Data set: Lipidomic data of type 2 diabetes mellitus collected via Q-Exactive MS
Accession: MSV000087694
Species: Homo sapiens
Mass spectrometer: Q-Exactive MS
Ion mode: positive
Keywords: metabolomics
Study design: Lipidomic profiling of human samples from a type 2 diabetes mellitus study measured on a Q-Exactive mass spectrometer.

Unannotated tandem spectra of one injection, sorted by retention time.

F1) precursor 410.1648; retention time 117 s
    Peak m/z    Rel. Int.
=========================
     57.0706            9
     59.0611           10
     60.0815            3
    195.0359            5
    217.0177           18
    234.1233            5
    235.1069            3
    292.2014            4
    318.1806           52
    319.1842            3
    346.2487            5
    350.2067          100
    351.2100            7
    410.1648           92

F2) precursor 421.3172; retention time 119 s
    Peak m/z    Rel. Int.
=========================
     57.0706            3
    209.1280            4
    292.2013            5
    293.1844            6
    302.1855           11
    376.2585          100
    377.2615           10
    421.3162           18

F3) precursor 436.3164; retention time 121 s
    Peak m/z    Rel. Int.
=========================
     57.0706            7
     59.0611            3
    209.1280            7
    275.1745            4
    292.2013            7
    293.1842            6
    302.1855           12
    376.2585          100
    377.2616           11

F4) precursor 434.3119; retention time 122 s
    Peak m/z    Rel. Int.
=========================
     59.0611          100
    105.0701            3
    376.2586           14
    434.3117           14

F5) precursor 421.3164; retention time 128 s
    Peak m/z    Rel. Int.
=========================
     57.0706            3
    209.1279            4
    292.2010            4
    293.1843            5
    302.1854            9
    376.2585          100
    377.2618           13
    421.3163           18

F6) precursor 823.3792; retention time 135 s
    Peak m/z    Rel. Int.
=========================
     59.0499            9
     87.0445            3
     89.0601           12
    133.0856            5
    303.1201            3
    409.1743           13
    437.1924          100
    438.1960           10

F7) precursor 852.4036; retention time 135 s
    Peak m/z    Rel. Int.
=========================
     89.0601           11
    103.0757            3
    133.0857            4
    303.1205            3
    437.1926          100
    438.1960           35

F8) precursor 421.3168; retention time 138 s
    Peak m/z    Rel. Int.
=========================
     57.0707            5
    209.1280            5
    292.2014            3
    293.1834            6
    302.1861           11
    376.2588          100
    377.2620           10
    421.3158           20

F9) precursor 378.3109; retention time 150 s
    Peak m/z    Rel. Int.
=========================
     57.0707            7
    333.2529          100
    334.2556            9
    378.3107           10

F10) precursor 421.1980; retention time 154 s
    Peak m/z    Rel. Int.
=========================
     57.0706            3
    175.0159            3
    209.1292            4
    292.2029            4
    293.1872            4
    302.1869            6
    349.0955            9
    376.2580           67
    405.1589            6
    421.1995          100

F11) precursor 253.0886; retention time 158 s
    Peak m/z    Rel. Int.
=========================
     59.0611          100
     81.0703            6
     95.0859            3
    108.9267           31
    116.9681           48
    126.9369            6
    132.9627           10
    134.0681            6
    150.9553            3
    168.9836           20
    195.0358           43

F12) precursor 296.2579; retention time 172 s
    Peak m/z    Rel. Int.
=========================
     55.0550           11
     57.0706           35
     60.0451           23
     67.0548           50
     69.0704           56
     71.0861           56
     79.0547           20
     81.0704           75
     83.0860           40
     85.1017            6
     93.0702           30
     95.0858           56
     97.1014           22
     99.0811            7
    105.0703            6
    107.0856           22
    109.1012           34
    111.0804            9
    119.0854            6
    121.1013           42
    123.0241            8
    123.0800            8
    123.1168           25
    125.0965            7
    135.0800            6
    135.1169           34
    137.1323            9
    141.1272           53
    149.0963            8
    149.1323            6
    153.1270           41
    183.1380           18
    243.2104           17
    251.2363            9
    261.2207           34
    279.2315          100
